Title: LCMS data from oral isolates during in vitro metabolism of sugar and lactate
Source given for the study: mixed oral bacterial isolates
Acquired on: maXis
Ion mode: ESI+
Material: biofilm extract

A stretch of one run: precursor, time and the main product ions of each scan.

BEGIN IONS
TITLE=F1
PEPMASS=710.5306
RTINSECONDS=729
116.053 12
118.050 7
158.964 5
172.115 54
173.118 6
174.109 6
202.988 5
268.169 5
273.126 4
279.903 5
350.297 8
365.315 5
370.867 6
383.215 100
384.216 40
385.214 13
582.320 6
692.145 5
END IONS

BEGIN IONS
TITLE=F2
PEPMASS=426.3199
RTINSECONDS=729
105.108 7
113.096 6
116.051 20
150.125 6
162.943 6
172.117 21
174.127 6
213.083 6
350.303 6
377.183 6
383.216 100
384.220 22
385.208 10
386.218 8
400.926 6
424.324 9
424.393 9
426.318 13
END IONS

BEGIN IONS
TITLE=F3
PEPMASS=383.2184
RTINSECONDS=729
100.077 1
116.053 27
118.048 1
145.103 1
156.138 3
157.143 1
163.075 1
167.994 1
171.940 1
172.115 100
173.118 15
174.111 7
184.073 2
323.260 1
339.277 1
352.762 1
381.295 2
383.215 96
END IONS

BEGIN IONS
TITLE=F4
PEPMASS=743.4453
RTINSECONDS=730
116.052 18
156.137 1
172.115 43
173.118 6
174.110 3
184.074 7
383.216 100
384.219 18
385.215 8
386.212 2
402.226 1
420.298 1
423.241 1
541.909 1
603.569 2
605.538 1
741.563 2
743.446 1
END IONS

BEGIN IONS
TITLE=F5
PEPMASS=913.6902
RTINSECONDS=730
116.053 12
125.138 4
172.115 49
173.119 17
174.107 4
260.954 4
270.969 5
336.942 4
348.934 4
374.021 4
383.216 100
383.298 4
384.219 21
384.813 4
385.213 18
410.894 5
421.874 4
835.633 4
END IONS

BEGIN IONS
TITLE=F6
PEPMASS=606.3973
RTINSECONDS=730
133.084 13
150.130 15
166.088 17
274.091 12
280.130 14
318.260 14
334.881 17
411.826 15
426.317 17
441.824 15
466.123 15
534.881 16
536.198 14
537.895 17
585.957 14
603.531 13
604.405 16
606.393 100
END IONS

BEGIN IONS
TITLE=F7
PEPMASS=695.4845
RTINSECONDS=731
116.053 17
117.051 5
118.048 4
157.141 4
172.116 51
173.117 6
288.932 3
324.209 3
335.254 31
336.260 8
371.765 3
383.217 100
384.218 28
385.211 12
434.260 3
464.316 3
605.298 3
668.703 3
END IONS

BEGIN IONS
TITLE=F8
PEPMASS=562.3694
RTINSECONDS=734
134.998 5
189.140 5
196.114 15
260.069 8
266.211 7
322.188 6
373.155 6
391.927 6
399.345 5
426.819 8
490.690 5
523.299 5
559.416 12
559.479 5
559.877 6
560.280 23
560.420 15
562.367 100
END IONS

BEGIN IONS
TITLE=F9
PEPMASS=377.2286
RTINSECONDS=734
138.967 10
147.112 14
156.136 100
184.076 21
221.147 13
241.145 12
251.010 12
264.269 24
297.217 13
322.209 12
329.249 11
331.303 10
348.224 11
363.325 13
366.145 15
373.036 10
374.161 17
375.280 17
END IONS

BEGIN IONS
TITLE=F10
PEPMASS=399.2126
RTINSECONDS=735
143.081 2
147.115 2
148.125 2
156.135 4
172.118 2
184.076 2
184.116 2
268.211 2
271.235 2
308.256 2
319.247 2
337.193 3
358.000 2
359.998 2
361.177 2
365.142 2
397.309 2
399.210 100
END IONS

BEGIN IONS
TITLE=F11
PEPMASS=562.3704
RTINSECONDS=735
156.985 8
157.103 7
196.110 22
211.072 7
245.077 7
285.169 7
327.194 6
335.278 6
423.385 6
491.311 6
495.378 6
517.318 7
518.327 11
559.428 19
559.490 9
560.423 13
560.486 7
562.366 100
END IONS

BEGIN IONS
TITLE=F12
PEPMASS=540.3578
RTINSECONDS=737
155.098 8
173.077 9
177.117 7
193.191 6
254.275 7
264.269 6
336.934 7
351.239 8
368.258 7
397.364 8
426.818 7
449.293 7
450.268 6
537.338 7
537.386 11
537.584 13
538.538 7
540.353 100
END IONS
